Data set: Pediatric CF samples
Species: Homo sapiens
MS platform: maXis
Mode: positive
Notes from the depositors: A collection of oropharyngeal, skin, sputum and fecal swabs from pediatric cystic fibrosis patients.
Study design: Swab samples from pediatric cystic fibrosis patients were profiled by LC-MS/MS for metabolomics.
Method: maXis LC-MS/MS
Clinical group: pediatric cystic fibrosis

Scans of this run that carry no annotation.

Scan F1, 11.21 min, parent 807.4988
++++, 60-100%: 493.3844. +++, 25-60%: 337.1042 / 494.3877. ++, 5-25%: 338.1098 / 495.3900. +, 0-5%: 283.2595 / 381.2613.

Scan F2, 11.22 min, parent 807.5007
++++, 60-100%: 493.3847. +++, 25-60%: 337.1039 / 494.3882. ++, 5-25%: 381.2578 / 495.3899. +, 0-5%: 338.1040.

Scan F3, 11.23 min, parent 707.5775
++++, 60-100%: 227.1999 / 707.5765. +++, 25-60%: 365.1336. ++, 5-25%: 309.2764 / 310.2800 / 311.2887 / 366.1393. +, 0-5%: 228.2052 / 704.5169 / 705.5432.

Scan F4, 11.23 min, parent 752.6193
++++, 60-100%: 227.1996. +++, 25-60%: 752.6122. ++, 5-25%: 183.2098 / 228.2050 / 320.1469 / 749.5717. +, 0-5%: 321.1529 / 748.5481.

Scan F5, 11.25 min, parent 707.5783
++++, 60-100%: 365.1339 / 707.5776. +++, 25-60%: 227.1985. ++, 5-25%: 310.2804 / 311.2899 / 366.1382. +, 0-5%: 177.1115 / 228.2048 / 337.1012 / 367.1392.

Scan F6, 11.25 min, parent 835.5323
++++, 60-100%: 365.1337 / 493.3837. ++, 5-25%: 117.0926 / 309.2759 / 366.1379 / 494.3864 / 833.6960. +, 0-5%: 175.1327 / 833.6741.

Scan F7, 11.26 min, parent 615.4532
++++, 60-100%: 317.1729. +++, 25-60%: 615.4573. ++, 5-25%: 283.2553 / 309.2765 / 318.1781 / 319.1837 / 333.2003 / 389.1680 / 411.3579 / 613.4261.

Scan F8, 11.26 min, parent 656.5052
++++, 60-100%: 309.2782. +++, 25-60%: 225.0746. ++, 5-25%: 179.0721 / 207.0671 / 226.0770 / 264.1215 / 311.2938 / 338.1033 / 339.1093 / 345.2034.

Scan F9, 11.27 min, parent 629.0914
++++, 60-100%: 283.2620 / 629.0928. +++, 25-60%: 117.0889 / 175.1316 / 389.2509 / 447.2897 / 505.3313 / 563.3760 / 621.4190. ++, 5-25%: 627.4631.

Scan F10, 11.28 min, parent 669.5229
++++, 60-100%: 669.5242. ++, 5-25%: 323.2551 / 365.1337 / 383.2192 / 385.1947 / 387.2557 / 401.2335 / 599.4631 / 666.5628 / 667.4877.

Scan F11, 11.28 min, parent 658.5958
++++, 60-100%: 309.2784. +++, 25-60%: 225.0747 / 310.2809. ++, 5-25%: 207.0650 / 345.2002 / 346.2011 / 386.2354 / 601.4316 / 655.5013 / 656.4780.

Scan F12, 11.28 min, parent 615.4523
++++, 60-100%: 317.1725. +++, 25-60%: 117.0891 / 283.2642 / 615.4588. ++, 5-25%: 301.1352 / 307.1845 / 319.1894 / 333.1984 / 389.1748 / 613.4436.

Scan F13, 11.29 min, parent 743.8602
++++, 60-100%: 117.0912 / 175.1312 / 309.2755. +++, 25-60%: 233.1753 / 310.2826 / 447.2926 / 505.3323 / 563.3735 / 737.4995 / 741.5602.

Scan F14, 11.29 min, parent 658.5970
++++, 60-100%: 309.2776. +++, 25-60%: 225.0762. ++, 5-25%: 149.0590 / 207.0678 / 310.2812 / 311.2935 / 375.2084 / 547.3808 / 655.5131. +, 0-5%: 599.4594.

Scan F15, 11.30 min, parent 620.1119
++++, 60-100%: 227.2003. +++, 25-60%: 117.0921 / 505.3369 / 617.4840. ++, 5-25%: 175.1311 / 207.1362 / 233.1739 / 283.2623 / 307.1895 / 367.2711.

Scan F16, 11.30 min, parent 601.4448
++++, 60-100%: 315.1597 / 317.1736 / 319.1869. +++, 25-60%: 365.1351 / 599.4332 / 601.4468. ++, 5-25%: 261.1036 / 320.1896 / 321.2407 / 445.3584.

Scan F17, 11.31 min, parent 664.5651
++++, 60-100%: 227.1998. ++, 5-25%: 228.2022 / 309.2763 / 311.2939 / 325.1956 / 365.1341 / 383.2220 / 661.4824 / 662.4670. +, 0-5%: 233.1544.

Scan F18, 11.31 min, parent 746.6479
++++, 60-100%: 309.2777. ++, 5-25%: 310.2802 / 311.2854 / 380.2412 / 447.2914 / 467.3057 / 679.4655 / 743.5539 / 744.5762 / 744.8430.

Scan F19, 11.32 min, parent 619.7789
++++, 60-100%: 227.1996. +++, 25-60%: 283.2628 / 617.4744. ++, 5-25%: 175.1324 / 228.2045 / 233.1742 / 267.1759 / 307.1879 / 447.2888 / 505.3334.

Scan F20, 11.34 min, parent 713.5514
++++, 60-100%: 713.5510. ++, 5-25%: 227.1986 / 228.2011 / 283.2579 / 309.2817 / 401.2303 / 429.2704 / 709.5916 / 710.5819 / 711.5735.

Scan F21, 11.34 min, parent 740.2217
++++, 60-100%: 175.1330 / 233.1739. +++, 25-60%: 117.0917 / 157.1218 / 186.1236 / 447.2912 / 505.3351 / 563.3705 / 679.4632 / 737.4984.

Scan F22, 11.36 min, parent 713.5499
++++, 60-100%: 713.5479. ++, 5-25%: 135.1178 / 227.1991 / 228.2039 / 255.2470 / 323.2506 / 401.2247 / 429.2596 / 710.5444 / 710.5832.

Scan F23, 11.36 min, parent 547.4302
++++, 60-100%: 235.1285. +++, 25-60%: 337.0994. ++, 5-25%: 117.0934 / 121.0999 / 202.1687 / 235.1609 / 283.2450 / 544.3946 / 545.4086 / 547.4297.

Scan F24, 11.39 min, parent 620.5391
++++, 60-100%: 227.1996. +++, 25-60%: 228.2027. ++, 5-25%: 127.0774 / 213.1644 / 283.2747 / 307.1867 / 319.1945 / 389.2468 / 447.2941 / 617.4934.

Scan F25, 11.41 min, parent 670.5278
++++, 60-100%: 670.5289. ++, 5-25%: 309.2790 / 325.1957 / 365.1379 / 383.2138 / 385.2336 / 387.2104 / 387.2466 / 389.2250 / 668.4958.

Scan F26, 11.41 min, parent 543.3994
++++, 60-100%: 259.1285. +++, 25-60%: 543.3980. ++, 5-25%: 91.0253 / 194.1591 / 235.1326 / 259.1719 / 260.1346 / 261.1407 / 337.1034 / 471.3835.

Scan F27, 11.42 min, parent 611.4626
++++, 60-100%: 327.1897. +++, 25-60%: 309.2780 / 310.2816 / 329.2104 / 611.4595. ++, 5-25%: 151.1136 / 328.1941 / 337.1123 / 458.3670 / 608.5329.

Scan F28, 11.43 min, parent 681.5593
++++, 60-100%: 365.1343 / 681.5619. +++, 25-60%: 337.1028. ++, 5-25%: 338.1101 / 361.2371 / 366.1384 / 401.2284 / 679.5415. +, 0-5%: 367.1421.

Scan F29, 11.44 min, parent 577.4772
++++, 60-100%: 227.1991 / 577.4781. +++, 25-60%: 575.4663. ++, 5-25%: 167.0724 / 261.1073 / 289.1777 / 311.2985 / 319.2163 / 337.0993 / 365.1437.

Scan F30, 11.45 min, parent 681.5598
++++, 60-100%: 365.1341 / 681.5607. +++, 25-60%: 337.1025 / 366.1390. ++, 5-25%: 284.2630 / 338.1080 / 361.2333 / 362.2385 / 401.2255 / 679.5483.

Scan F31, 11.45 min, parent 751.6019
++++, 60-100%: 751.6015. ++, 5-25%: 227.1987 / 309.2706 / 310.2794 / 311.2865 / 467.2757. +, 0-5%: 184.1285 / 228.2031 / 273.1456 / 748.5606.

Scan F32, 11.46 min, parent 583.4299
++++, 60-100%: 581.4736. +++, 25-60%: 299.1583 / 583.4287. ++, 5-25%: 171.1136 / 239.1323 / 267.1600 / 300.1656 / 301.1720 / 445.0438 / 523.4084.

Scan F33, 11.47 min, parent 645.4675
++++, 60-100%: 643.4802. +++, 25-60%: 117.0905 / 175.1359 / 264.1765 / 283.2571 / 645.4686. ++, 5-25%: 157.1207 / 389.2502 / 563.3696 / 642.4885.

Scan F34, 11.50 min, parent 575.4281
++++, 60-100%: 227.2004 / 575.4346. +++, 25-60%: 463.3009. ++, 5-25%: 275.1598 / 289.1761 / 320.2276 / 337.1034 / 365.1250 / 464.2987 / 573.4490.

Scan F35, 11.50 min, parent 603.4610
++++, 60-100%: 319.1872. +++, 25-60%: 601.4705 / 603.4688. ++, 5-25%: 261.1056 / 317.1872 / 320.1900 / 321.1977 / 365.1303. +, 0-5%: 319.1488 / 320.2272.

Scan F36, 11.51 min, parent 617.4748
++++, 60-100%: 227.1995. +++, 25-60%: 319.1873. ++, 5-25%: 228.2041 / 283.2625 / 307.1851 / 309.2740 / 310.2829 / 311.2921 / 320.1892 / 617.4811.

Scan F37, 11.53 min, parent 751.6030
++++, 60-100%: 751.6024. ++, 5-25%: 221.1408 / 227.1997 / 309.2827 / 310.2812 / 311.2879 / 469.2861 / 470.2937 / 748.6345 / 749.5707.

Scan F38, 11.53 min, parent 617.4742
++++, 60-100%: 227.1992. ++, 5-25%: 283.2627 / 307.1891 / 309.2798 / 310.2834 / 311.2919 / 319.1886 / 337.1047 / 471.3781 / 617.4751.

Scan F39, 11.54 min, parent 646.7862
++++, 60-100%: 175.1328 / 337.1023. +++, 25-60%: 117.0899 / 233.1770 / 389.2523 / 447.2915 / 505.3323 / 621.4149 / 643.4839 / 644.4948.

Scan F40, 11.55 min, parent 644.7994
++++, 60-100%: 175.1319 / 447.2917. +++, 25-60%: 115.0733 / 117.0909 / 157.1200 / 233.1732 / 389.2466 / 505.3310 / 563.3712 / 621.4193.

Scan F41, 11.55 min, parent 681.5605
++++, 60-100%: 365.1335 / 681.5620. +++, 25-60%: 337.1023 / 366.1400. ++, 5-25%: 283.2636 / 338.1037 / 401.2273 / 679.5325.

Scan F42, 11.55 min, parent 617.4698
++++, 60-100%: 227.2001. +++, 25-60%: 309.2753. ++, 5-25%: 145.0999 / 227.2451 / 228.2055 / 307.1846 / 311.2949 / 319.1817 / 615.4531 / 617.4614.

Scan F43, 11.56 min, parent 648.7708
++++, 60-100%: 337.1037. ++, 5-25%: 338.1057 / 389.2542 / 447.2851 / 563.3740 / 621.4166 / 648.7691. +, 0-5%: 117.0893 / 409.2678 / 505.3333.

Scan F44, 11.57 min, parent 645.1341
++++, 60-100%: 117.0917 / 175.1332 / 233.1715 / 389.2517 / 447.2903 / 505.3319 / 563.3782 / 643.4832. +++, 25-60%: 291.2169 / 621.4122.

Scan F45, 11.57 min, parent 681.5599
++++, 60-100%: 365.1339 / 681.5624. +++, 25-60%: 337.1028. ++, 5-25%: 284.2617 / 338.1044 / 366.1376 / 367.1425. +, 0-5%: 401.2278.

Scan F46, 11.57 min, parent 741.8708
++++, 60-100%: 117.0907 / 175.1314 / 233.1740 / 447.2973. +++, 25-60%: 157.1200 / 389.2557 / 409.2645 / 676.5822 / 679.4635 / 737.4948.

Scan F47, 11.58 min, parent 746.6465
++++, 60-100%: 309.2764. +++, 25-60%: 310.2800 / 676.5801 / 744.8444. ++, 5-25%: 447.2927 / 467.3137 / 496.3356 / 505.3346 / 737.4979 / 743.5412.

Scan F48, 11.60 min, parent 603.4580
++++, 60-100%: 319.1874. +++, 25-60%: 365.1335. ++, 5-25%: 163.1103 / 261.1064 / 317.1754 / 320.1907 / 347.2154 / 366.1421 / 601.4352 / 601.4830.

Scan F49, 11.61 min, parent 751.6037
++++, 60-100%: 751.6030. ++, 5-25%: 207.1369 / 247.1732 / 270.2577 / 283.2649 / 309.2812 / 310.2762 / 311.2960 / 469.2959 / 749.5693.

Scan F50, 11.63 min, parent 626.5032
++++, 60-100%: 317.1693 / 626.4993. +++, 25-60%: 195.0992 / 345.2034. ++, 5-25%: 149.0963 / 153.0872 / 213.1115 / 277.1802 / 315.1560 / 343.2188.

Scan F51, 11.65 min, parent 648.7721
++++, 60-100%: 337.1027. ++, 5-25%: 186.1236 / 233.1736 / 338.1093 / 389.2500 / 447.2878 / 505.3295 / 563.3726 / 621.4184 / 648.7745.

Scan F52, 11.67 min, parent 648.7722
++++, 60-100%: 337.1035. +++, 25-60%: 648.7735. ++, 5-25%: 117.0907 / 175.1318 / 338.1041 / 389.2492 / 409.2627 / 447.2922 / 563.3726 / 621.4182.

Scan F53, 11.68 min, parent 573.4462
++++, 60-100%: 227.1992. +++, 25-60%: 261.1420. ++, 5-25%: 95.0862 / 261.1074 / 262.1494 / 283.2600 / 291.1924 / 337.1061 / 365.1352 / 571.4509.

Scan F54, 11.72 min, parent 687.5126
++++, 60-100%: 401.2286 / 685.5012. +++, 25-60%: 402.2306. ++, 5-25%: 403.2406 / 684.4901 / 687.5164. +, 0-5%: 684.5354.

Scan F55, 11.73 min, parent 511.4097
++++, 60-100%: 227.1390. +++, 25-60%: 228.1413 / 511.4073. ++, 5-25%: 121.0977 / 195.1209 / 195.9690 / 211.1648 / 216.9180 / 251.1229 / 365.1372.

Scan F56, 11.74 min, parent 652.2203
++++, 60-100%: 337.1033. ++, 5-25%: 338.1066 / 648.4417 / 648.7720 / 649.1069.

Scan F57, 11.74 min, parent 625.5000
++++, 60-100%: 625.4952. +++, 25-60%: 183.0986 / 277.1822 / 317.1728 / 623.4645. ++, 5-25%: 151.1148 / 165.0943 / 167.1090 / 195.1013 / 315.1541.

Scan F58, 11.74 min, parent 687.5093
++++, 60-100%: 401.2278 / 685.4983. +++, 25-60%: 402.2322. ++, 5-25%: 403.2426 / 411.3597 / 685.5734 / 687.5120. +, 0-5%: 404.2437.

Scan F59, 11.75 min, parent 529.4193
++++, 60-100%: 227.1972. ++, 5-25%: 178.1368 / 255.2355. +, 0-5%: 104.0092 / 133.1008 / 158.9599 / 226.9438 / 259.1648 / 337.0968 / 363.1691.

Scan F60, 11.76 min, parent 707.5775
++++, 60-100%: 365.1358 / 707.5762. ++, 5-25%: 309.2731 / 310.2817 / 311.2901 / 366.1392. +, 0-5%: 267.1571 / 365.2469 / 367.1420 / 427.2106.
